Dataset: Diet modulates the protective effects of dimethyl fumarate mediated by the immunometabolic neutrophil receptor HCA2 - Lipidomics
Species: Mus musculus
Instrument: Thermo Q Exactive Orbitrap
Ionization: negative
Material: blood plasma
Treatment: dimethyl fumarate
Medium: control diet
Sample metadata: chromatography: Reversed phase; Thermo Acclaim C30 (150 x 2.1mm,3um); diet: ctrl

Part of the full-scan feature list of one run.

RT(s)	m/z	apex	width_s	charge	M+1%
873	469.7823	2.9e5	11	-	-
873	784.4461	2.9e5	8	-	-
873	352.8544	2.9e5	11	-	-
873	483.7981	2.8e5	11	-	-
873	801.6688	2.6e5	11	1	28
873	1115.6140	2.4e5	21	1	62
873	500.7860	2.3e5	11	-	-
873	366.8699	2.2e5	13	-	-
873	764.3879	1.7e5	8	-	-
873	914.6586	1.6e5	13	1	34
873	796.5508	1.6e5	16	1	49
873	497.8143	1.3e5	20	-	-
873	571.8513	1.3e5	18	-	-
873	526.8170	1.3e5	23	-	-
873	1470.9071	1.1e5	13	1	70
873	557.8355	1.1e5	20	-	-
873	766.3863	1.1e5	8	-	-
873	686.4275	1.1e5	11	-	-
873	1508.9234	1.1e5	13	1	80
873	311.1694	1.1e5	27	-	-
873	553.8053	1.1e5	23	-	-
873	438.0994	1.1e5	11	-	-
873	1052.6980	1.0e5	11	1	66
873	539.7892	1.0e5	22	-	-
873	496.7909	9.3e4	23	-	-
873	428.0705	9.3e4	11	-	-
873	658.3956	8.6e4	13	-	-
873	674.7275	8.2e4	18	-	-
873	648.3667	8.1e4	16	-	-
873	366.9066	8.0e4	18	-	-
873	714.4587	7.6e4	18	-	-
873	528.8172	7.2e4	18	-	-
873	420.8424	7.2e4	20	-	-
873	510.8060	7.0e4	25	-	-
873	502.7810	6.5e4	18	-	-
873	516.7967	5.9e4	20	-	-
873	467.7873	5.7e4	18	-	-
873	497.8504	5.7e4	22	-	-
873	862.5999	5.3e4	13	-	-
873	551.7864	5.2e4	20	-	-
873	704.4302	4.8e4	25	-	-
873	527.4485	4.7e4	16	-	-
873	1619.8847	4.0e4	11	-	-
876	882.5870	1.4e5	13	1	52
876	970.7230	1.4e5	10	-	-
876	864.5381	8.5e4	10	-	-
876	1000.5176	6.3e4	10	-	-
876	932.5282	6.0e4	10	-	-
876	969.6113	5.5e4	13	-	-
876	1068.5037	4.8e4	10	-	-
876	1158.5525	4.7e4	10	-	-
876	950.5235	4.7e4	10	-	-
876	898.6556	4.7e4	10	-	-
876	1136.4977	4.2e4	10	-	-
876	1105.5861	4.1e4	16	-	-
876	1037.5994	4.0e4	13	-	-
876	1241.5605	3.7e4	13	-	-
876	1006.6960	3.5e4	10	-	-
878	940.5696	6.8e5	13	1	56
878	894.6614	6.2e5	23	1	57
878	1008.5575	5.5e5	13	1	58
878	1076.5446	3.7e5	13	1	55
878	1016.7289	2.6e5	13	1	64
878	1144.5323	2.6e5	13	1	56
878	1212.5200	1.9e5	10	1	58
878	1280.5061	1.4e5	10	1	63
878	962.6488	9.9e4	13	-	-
878	1084.7170	9.7e4	10	-	-
878	1348.4924	9.7e4	10	1	78
878	886.6191	9.1e4	21	1	55
878	758.6089	8.2e4	16	-	-
878	950.5749	7.0e4	10	-	-
878	1416.4817	6.9e4	10	-	-
878	954.6054	5.2e4	16	-	-
878	824.4718	5.2e4	39	-	-
878	1098.6254	4.2e4	10	-	-
880	818.6300	7.2e5	23	1	53
880	800.4324	1.4e5	10	-	-
880	810.4611	1.1e5	10	1	56
883	914.5522	6.5e5	10	1	51
883	666.5123	6.0e5	165	-	-
883	1265.5989	5.4e5	10	1	67
883	1333.5866	3.5e5	28	-	-
885	824.6631	5.8e5	10	1	51
885	1659.2406	5.2e5	11	-	-
885	1003.6047	3.8e5	17	1	69
885	842.6298	3.6e5	13	-	-
885	983.6199	3.6e5	23	-	-
885	936.6304	3.5e5	19	1	53
885	2012.2890	3.2e5	18	-	-
885	2823.9483	3.1e5	18	-	-
885	704.5613	2.4e5	13	-	-
885	802.5629	1.7e5	104	-	-
885	1933.2672	1.5e5	21	-	-
885	969.6886	1.5e5	18	-	-
885	1868.2932	1.4e5	18	-	-
885	1071.5917	1.3e5	26	1	90
885	1146.6133	1.3e5	23	-	-
888	1942.2970	7.2e5	18	1	123
888	915.6344	5.8e5	23	1	52
888	2686.9719	5.3e5	15	1	157
888	920.6756	4.7e5	21	1	72
888	2179.1601	3.6e5	12	-	-
888	1681.3212	3.4e5	11	1	85
888	987.6328	3.3e5	15	1	45
888	2586.4979	3.1e5	11	-	-
888	2754.9603	2.9e5	15	1	174
888	798.5972	2.8e5	15	1	60
888	942.6539	2.8e5	21	1	50
888	1841.3191	2.5e5	11	-	-
888	1752.3501	2.4e5	12	1	112
888	1820.3385	2.4e5	15	1	96
888	1756.3340	2.1e5	15	-	-
888	808.6190	2.1e5	26	1	75
888	1684.3514	1.8e5	11	1	105
888	1002.6046	1.8e5	15	-	-
888	1055.6219	1.8e5	18	1	72
888	2891.9280	1.7e5	15	-	-
888	1657.3342	1.4e5	26	-	-
890	874.6657	6.6e5	18	1	66
890	901.7026	5.7e5	18	1	65
890	1644.6165	5.4e5	9	2	141
890	2364.5573	5.0e5	12	-	-
890	1205.2886	4.5e5	9	-	-
890	1578.6339	4.0e5	12	-	-
890	1238.7783	4.0e5	12	2	96
890	1007.6642	3.9e5	20	1	74
890	2051.9471	3.9e5	12	-	-
890	1075.6557	3.2e5	23	1	57
890	667.5156	2.9e5	144	-	-
890	1156.6697	2.4e5	15	1	54
890	1728.3196	2.3e5	15	1	94
890	1660.3341	2.2e5	12	-	-
890	2677.9413	2.1e5	15	1	59
890	1272.2690	2.1e5	12	2	149
890	1798.3036	1.8e5	15	-	-
890	1889.3325	1.7e5	15	-	-
890	971.6551	1.4e5	21	-	-
890	941.6375	1.3e5	18	-	-
890	1864.2825	9.2e4	12	1	172
894	361.1631	5.0e5	31	1	20
894	1063.6453	4.9e5	26	-	-
894	794.6500	4.2e5	12	-	-
894	664.5902	4.2e5	10	-	-
894	2010.2829	4.0e5	18	1	106
894	1618.8776	3.2e5	23	1	98
894	293.1756	3.1e5	29	-	-
894	1010.6383	2.1e5	21	-	-
894	798.5645	2.0e5	13	-	-
894	1078.6255	1.8e5	29	-	-
894	1891.2969	1.5e5	18	-	-
897	1198.6171	5.4e5	26	1	35
897	1143.6397	2.7e5	23	-	-
897	1051.6086	2.7e5	26	1	74
897	1119.5947	1.9e5	26	1	76
897	985.6237	1.7e5	31	-	-
897	874.5968	1.7e5	12	-	-
897	1211.6291	1.6e5	26	-	-
897	650.6102	1.3e5	12	-	-
897	1279.6156	1.3e5	31	-	-
897	1123.6115	1.1e5	18	-	-
897	2001.2600	9.8e4	21	-	-
897	1267.6089	9.1e4	18	-	-
900	774.6028	3.7e5	18	1	41
900	774.5467	2.8e5	11	-	-
900	928.6270	2.2e5	21	1	53
900	993.7101	1.7e5	21	-	-
900	1648.2994	1.5e5	12	-	-
900	1334.5928	1.4e5	9	-	-
900	1188.5864	1.1e5	22	-	-
900	803.5658	8.8e4	86	-	-
903	1712.3238	6.5e5	11	1	106
903	638.5739	6.1e5	11	1	42
903	902.6113	5.8e5	18	1	47
903	1780.3104	4.6e5	14	1	125
903	592.5680	4.0e5	11	-	-
903	769.6236	3.8e5	11	-	-
903	1848.2973	3.7e5	14	1	113
903	1279.8255	3.2e5	8	1	54
903	1916.2844	2.6e5	14	1	112
903	970.5988	2.4e5	14	1	61
903	1985.2751	2.1e5	17	-	-
903	1025.5938	1.9e5	37	1	53
903	996.6138	1.3e5	22	1	48
903	1038.5862	1.3e5	22	1	75
903	800.6181	1.2e5	17	-	-
903	2054.2678	1.1e5	17	-	-
903	2121.2433	1.0e5	11	-	-
903	662.6101	9.8e4	14	-	-
903	2094.2266	8.0e4	16	1	129
903	914.6306	7.6e4	16	-	-
903	1987.2569	7.1e4	11	-	-
906	1618.3214	6.4e5	11	1	105
906	1686.3083	4.9e5	14	1	107
906	822.5651	4.2e5	11	1	38
906	876.6818	3.9e5	14	1	57
906	1567.2521	3.9e5	11	1	86
906	821.6326	3.7e5	14	1	45
906	1754.2959	3.6e5	14	1	106
906	863.6867	3.6e5	14	1	63
906	913.6687	3.2e5	14	1	44
906	1822.2815	2.8e5	14	1	104
906	957.6076	2.5e5	20	1	59
906	889.6208	2.3e5	19	-	-
906	1890.2672	2.2e5	14	-	-
906	981.6544	1.9e5	14	1	52
906	977.5911	1.8e5	11	-	-
906	2027.2589	1.8e5	29	-	-
906	1703.2196	1.7e5	11	1	99
906	1049.6423	1.6e5	14	1	56
906	1892.2858	1.5e5	29	1	50
906	1093.5813	1.4e5	21	-	-
906	864.6140	1.4e5	14	-	-
906	1113.5638	1.0e5	14	-	-
906	976.5857	8.5e4	16	-	-
909	1171.5985	6.6e5	19	1	56
909	830.6745	6.1e5	11	-	-
909	984.5554	5.1e5	14	1	43
909	1239.5844	4.6e5	19	1	48
909	883.6928	4.2e5	19	1	49
909	1052.5429	2.8e5	14	1	52
909	1636.2392	2.3e5	11	-	-
909	1117.6276	1.6e5	16	1	83
909	1959.2626	1.5e5	21	1	90
909	1185.6152	1.2e5	16	1	68
909	1771.2157	1.1e5	11	-	-
909	1586.9517	1.0e5	11	1	102
909	1253.6023	9.6e4	18	1	65
909	1256.5029	9.2e4	11	-	-
909	1045.5770	8.1e4	14	-	-
909	1256.5734	7.5e4	27	-	-
909	1097.5917	6.4e4	11	-	-
912	1102.8523	5.7e5	11	1	75
912	707.5961	3.4e5	11	1	35
912	912.6331	3.1e5	21	1	29
912	680.5769	2.9e5	11	1	52
912	1641.3347	2.8e5	8	1	108
912	1307.5724	2.6e5	21	1	62
912	1375.5602	2.3e5	21	1	50
912	936.6138	2.3e5	11	1	50
912	1709.3206	2.0e5	8	-	-
912	980.6221	2.0e5	18	-	-
912	1120.5299	1.9e5	14	1	53
912	1777.3070	1.9e5	8	1	100
912	1443.5471	1.8e5	18	1	42
912	886.6564	1.7e5	31	-	-
912	784.6220	1.4e5	18	1	40
912	1914.2882	1.3e5	11	-	-
912	1845.2974	1.2e5	13	1	109
912	1161.5697	1.2e5	18	-	-
912	1711.3303	1.2e5	8	-	-
912	1188.5164	1.1e5	16	-	-
912	1668.3529	1.0e5	8	-	-
912	855.5969	9.3e4	43	-	-
912	1048.6073	9.2e4	17	-	-
912	680.6206	8.2e4	16	-	-
912	1095.5821	7.6e4	21	-	-
912	1321.5898	7.5e4	22	1	77
912	1229.5566	7.5e4	18	-	-
912	951.6816	7.1e4	15	-	-
912	1112.5609	5.8e4	11	-	-
912	1579.5244	5.2e4	16	-	-
912	1079.6382	4.7e4	34	-	-
915	990.6499	5.5e5	13	1	68
915	936.6743	3.9e5	15	1	49
915	868.6897	3.2e5	11	1	65
915	1058.6370	2.0e5	11	-	-
915	972.5706	1.6e5	11	-	-
915	772.5875	1.3e5	22	1	46
915	896.6751	1.3e5	47	1	60
915	734.4994	1.1e5	72	1	44
915	1004.6633	1.1e5	13	-	-
915	1389.5750	7.9e4	13	-	-
915	1511.5377	7.9e4	16	-	-
915	931.7053	7.7e4	11	-	-
915	1116.5975	7.2e4	17	-	-
915	1297.5446	6.4e4	20	1	92
915	1457.5617	6.2e4	16	-	-
915	1064.6023	6.0e4	11	-	-
915	2050.2588	5.4e4	11	-	-
915	1365.5328	5.3e4	14	-	-
917	1239.8333	1.9e5	11	1	76
917	743.6095	7.7e4	8	-	-
917	746.5727	6.1e4	8	-	-
919	776.5628	1.9e5	12	1	51
919	994.7302	1.4e5	10	1	62
919	888.6160	1.4e5	12	-	-
921	824.6646	8.0e4	10	-	-
921	1062.7180	5.0e4	8	-	-
921	802.4863	4.3e4	40	-	-
923	960.5570	3.7e5	12	1	49
923	1496.9235	2.6e5	12	-	-
923	1028.5452	2.5e5	12	1	54
923	1164.5191	1.6e5	9	1	52
923	794.6090	8.4e4	12	1	48
923	1368.4786	6.4e4	7	-	-
923	840.6153	4.9e4	23	-	-
923	1436.4639	4.7e4	7	-	-
923	1564.9081	4.6e4	8	-	-
923	841.5708	3.9e4	7	-	-
925	872.6889	4.8e5	8	1	51
925	892.5692	4.6e5	12	1	54
925	964.6343	4.2e5	10	1	56
925	664.5911	2.9e5	10	1	41
925	1076.8379	2.3e5	10	1	82
925	804.5958	2.0e5	10	1	57
925	618.5849	1.9e5	10	1	44
925	842.6751	1.9e5	10	-	-
925	1096.5322	1.9e5	12	1	57
925	1032.6217	1.7e5	10	1	43
925	910.5991	1.2e5	10	-	-
925	1232.5042	1.2e5	7	1	53
925	946.5560	1.1e5	7	-	-
925	1300.4923	9.8e4	9	-	-
925	944.5595	8.7e4	10	1	58
925	1100.6092	7.9e4	10	-	-
925	905.6851	7.0e4	12	-	-
925	654.5624	6.9e4	10	-	-
925	1486.9287	6.3e4	7	-	-
925	943.6398	6.2e4	7	-	-
925	942.6468	6.1e4	17	-	-
925	620.6008	6.1e4	10	-	-
925	814.5551	5.6e4	7	-	-
925	886.6181	5.0e4	7	-	-
925	882.5396	4.3e4	7	-	-
927	750.5474	3.0e5	12	1	51
927	968.7149	2.2e5	12	1	60
927	765.6067	1.3e5	10	1	50
927	978.6463	1.1e5	14	1	64
927	828.5782	8.7e4	14	1	53
927	1036.7019	8.6e4	11	-	-
927	912.5974	7.0e4	10	-	-
927	934.6177	5.9e4	13	-	-
927	1046.6330	5.9e4	15	1	85
927	1114.6228	5.2e4	11	-	-
929	910.6581	4.9e5	15	1	58
929	814.6802	4.2e5	13	1	54
929	498.7855	2.9e5	13	-	-
929	912.6726	2.8e5	17	-	-
929	512.8009	2.7e5	9	-	-
929	866.6305	2.5e5	14	1	60
929	890.6311	1.6e5	20	1	62
929	352.8541	1.3e5	13	-	-
929	514.8015	1.1e5	8	-	-
929	526.8170	1.1e5	8	-	-
929	880.6917	6.5e4	11	-	-
929	1738.3393	5.5e4	10	1	88
929	851.6610	5.5e4	11	-	-
929	882.5824	5.4e4	11	-	-
929	496.7901	5.3e4	10	-	-
929	877.6778	4.8e4	9	-	-
929	1282.5882	4.6e4	24	1	91
929	927.5787	4.6e4	8	-	-
929	394.8914	4.5e4	20	-	-
929	1350.5766	4.3e4	20	-	-
929	987.6354	4.1e4	13	-	-
929	2078.2754	3.9e4	13	1	89
931	1051.6110	1.1e5	17	-	-
931	366.8698	8.4e4	14	-	-
931	1003.6094	7.8e4	10	-	-
931	483.7981	6.6e4	14	-	-
931	1483.5834	6.4e4	33	1	75
931	1323.5593	6.1e4	29	-	-
931	686.4263	6.1e4	16	1	70
931	1071.5960	5.8e4	13	1	47
931	852.6536	5.6e4	12	-	-
931	1146.6153	5.6e4	26	-	-
931	648.3672	5.3e4	16	-	-
931	510.8055	5.3e4	14	-	-
931	1874.3147	4.6e4	10	1	104
931	1139.5851	4.5e4	14	1	67
931	1207.5722	4.2e4	11	-	-
931	553.8040	3.9e4	12	-	-
931	2010.2873	3.9e4	13	1	137
931	1942.3033	3.9e4	11	1	116
931	1527.5226	3.9e4	32	-	-
931	1275.5618	3.8e4	10	-	-
931	1259.5837	3.7e4	12	-	-
931	438.0991	3.7e4	14	-	-
934	927.6770	6.3e5	16	1	45
934	1130.6317	3.8e5	18	1	57
934	995.6641	3.8e5	16	1	39
934	1265.6022	3.7e5	18	-	-
934	1333.5900	2.9e5	16	1	57
934	1199.6264	1.7e5	19	1	37
934	1469.5667	1.6e5	16	1	60
934	1267.6128	1.4e5	16	1	52
934	814.6005	1.1e5	13	1	48
934	1187.5859	8.9e4	15	-	-
934	1255.5724	8.6e4	17	-	-
934	1605.5402	7.5e4	20	1	64
934	1214.6006	7.2e4	16	-	-
934	1806.3234	5.1e4	11	1	81
934	1670.3537	4.8e4	13	1	141
934	1055.6246	3.7e4	11	-	-
934	1191.5978	3.6e4	16	-	-
934	875.6701	3.5e4	8	-	-
936	1063.6514	2.7e5	16	1	41
936	1401.5775	2.2e5	20	1	70
936	1161.7392	1.0e5	19	1	80
